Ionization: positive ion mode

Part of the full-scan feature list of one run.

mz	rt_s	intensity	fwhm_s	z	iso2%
316.913	637	5.5e3	2	-	-
173.930	637	5.4e3	2	-	-
484.731	637	5.1e3	2	-	-
651.536	637	4.7e3	1	-	-
583.508	637	4.5e3	2	-	-
587.540	637	3.9e3	2	-	-
335.167	637	1.5e4	3	-	-
420.763	637	1.3e4	2	-	-
406.749	637	1.3e4	2	2	-
167.985	637	1.1e4	5	-	-
379.249	637	9.2e3	2	-	-
434.305	637	7.5e3	2	2	-
419.757	637	7.3e3	2	2	-
376.822	637	6.1e3	8	-	-
417.846	637	5.6e3	10	-	-
473.231	637	4.3e3	1	-	-
494.232	637	4.2e3	2	-	-
886.521	637	4.0e3	2	-	-
495.158	637	3.3e3	2	-	-
186.955	637	7.5e3	6	-	-
215.927	637	6.9e3	10	-	-
421.772	637	6.0e3	2	-	-
480.723	637	6.0e3	3	2	-
359.167	637	5.8e3	2	-	-
300.894	637	5.7e3	3	-	-
432.766	637	4.9e3	2	-	-
389.722	637	4.4e3	2	-	-
466.717	637	4.2e3	2	-	-
858.494	637	3.3e3	2	-	-
269.603	637	3.2e3	1	-	-
486.245	637	3.1e3	3	-	-
200.974	637	3.0e3	2	-	-
91.505	638	9.6e3	6	-	-
135.992	638	8.7e3	5	-	-
953.421	638	6.9e3	2	-	-
153.983	638	4.9e3	1	-	-
150.996	638	4.6e3	3	-	-
269.922	638	4.4e3	2	-	-
479.724	638	3.6e3	3	-	-
979.443	638	3.6e3	2	-	-
99.513	638	8.3e3	6	-	-
108.961	638	7.6e3	6	-	-
951.425	638	4.1e3	2	-	-
104.958	638	3.6e3	5	-	-
100.510	638	3.3e3	6	-	-
238.943	638	3.2e3	4	-	-
955.439	638	3.2e3	2	-	-
281.858	638	3.1e3	3	-	-
190.107	638	2.9e3	1	-	-
91.008	638	2.7e3	5	-	-
382.790	638	2.5e3	5	-	-
133.927	638	1.5e4	4	-	-
127.967	638	1.4e4	9	-	-
122.963	638	1.1e4	2	-	-
279.859	638	1.1e4	3	-	-
149.956	638	9.6e3	5	-	-
125.082	638	9.6e3	7	-	-
155.975	638	9.2e3	6	-	-
254.915	638	7.5e3	4	-	-
286.892	638	7.5e3	8	-	-
295.868	638	6.1e3	5	-	-
296.861	638	5.0e3	4	-	-
263.885	638	5.0e3	4	-	-
213.888	638	4.5e3	4	-	-
117.959	638	4.0e3	8	-	-
201.974	638	3.8e3	4	-	-
69.995	638	3.8e3	5	-	-
293.855	638	3.1e3	2	-	-
250.896	638	3.0e3	8	-	-
179.986	638	2.7e3	7	-	-
132.929	638	2.4e3	2	-	-
101.952	638	2.3e3	2	-	-
136.463	639	9.9e3	8	-	-
184.002	639	9.5e3	13	-	-
285.892	639	8.6e3	4	-	-
294.864	639	7.7e3	4	-	-
408.786	639	7.6e3	8	-	-
225.911	639	6.0e3	4	-	-
127.457	639	5.3e3	8	-	-
304.891	639	4.9e3	13	-	-
147.971	639	4.7e3	8	-	-
252.971	639	4.7e3	7	-	-
94.965	639	4.4e3	6	-	-
199.977	639	4.0e3	2	-	-
345.825	639	3.0e3	2	-	-
220.862	639	2.7e3	3	-	-
361.794	639	2.2e3	3	-	-
90.009	639	8.2e3	11	-	-
156.986	639	6.0e3	5	-	-
359.818	639	4.7e3	10	-	-
262.919	639	4.0e3	5	-	-
253.838	639	3.2e3	3	-	-
95.973	639	2.7e3	7	-	-
195.993	639	5.3e3	11	-	-
149.082	639	4.4e3	6	-	-
154.004	639	3.8e3	16	-	-
339.903	639	3.0e3	3	-	-
204.969	639	2.7e3	2	-	-
126.128	639	2.2e3	8	-	-
89.008	639	2.1e3	4	-	-
